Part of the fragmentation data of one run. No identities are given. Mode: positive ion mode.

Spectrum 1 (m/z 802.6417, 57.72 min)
784.7221	10
759.6371	7
758.6588	5
744.6940	11
743.5368	4
617.6138	6
603.5964	18
418.3912	6
416.3329	8
390.3021	5
185.9434	5
185.0596	23
183.9772	100

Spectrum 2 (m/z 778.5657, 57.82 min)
760.6064	39
759.6040	11
637.6227	3
394.2886	45
393.3002	100
392.3231	80
390.2803	82
389.3693	29
387.2878	20
386.2852	33
385.2914	19
183.9881	4

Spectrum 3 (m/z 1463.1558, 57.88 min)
1405.1855	5
927.6979	9
903.7501	6
759.7051	4
758.6888	14
746.6836	11
745.6766	21
744.6707	76
734.6824	11
720.6738	100
719.7397	22
718.7028	18

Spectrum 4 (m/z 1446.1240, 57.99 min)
744.6577	100
743.7435	11
742.7192	4
702.7056	7
603.5952	27

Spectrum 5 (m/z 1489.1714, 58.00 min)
1431.2480	6
929.8014	6
928.8138	4
927.8107	9
770.7245	10
760.7542	10
759.7407	8
758.7428	17
746.7278	100
745.7360	55
744.7266	90
720.7223	11

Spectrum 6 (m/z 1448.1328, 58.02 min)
968.8717	4
967.6476	5
746.6388	100
745.7114	43
744.5823	30
704.7655	6
703.6244	5
605.6936	5
604.6430	15
603.7020	10

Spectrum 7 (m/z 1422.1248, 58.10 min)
904.1779	3
746.5964	5
744.6664	5
720.6108	100
719.7162	25
718.5757	13
704.6863	11
703.6978	5
702.6319	10
579.7501	8
578.6294	8
577.6104	12

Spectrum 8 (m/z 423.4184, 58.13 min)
369.4531	100
351.4287	4
331.4113	5

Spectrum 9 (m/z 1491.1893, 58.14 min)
1433.1855	4
929.7155	8
760.7349	17
748.6860	5
747.6698	17
746.7037	100
745.8643	15
744.7003	9

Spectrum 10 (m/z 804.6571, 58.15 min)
786.7085	8
746.6810	27
745.6696	7
663.7478	5
635.6360	5
619.6253	9
605.6194	100
420.3436	10
419.3665	19
418.3356	11
387.3609	3
386.3181	4
385.3203	3
184.0005	3

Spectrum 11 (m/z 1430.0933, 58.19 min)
950.8616	39
728.6116	100
710.6423	5
702.6290	55
684.6509	4
587.6155	14
561.6311	8
462.3335	3
390.3137	34
364.2766	15
339.3474	15

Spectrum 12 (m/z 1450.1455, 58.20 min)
930.7074	4
929.7683	10
774.7848	5
769.9244	4
748.7251	92
747.6516	100
746.7232	95
745.5980	9
722.6385	8
720.6265	9
718.7004	9
706.7868	4
705.8605	5

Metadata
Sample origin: Homo sapiens
Instrument: LTQ Orbitrap Velos
Sample: material: Calu-3 2B4 cells; time: 3 hours; method: lipidomics, positive mode; treatment: MERS-CoV expressing RFP infection
Project: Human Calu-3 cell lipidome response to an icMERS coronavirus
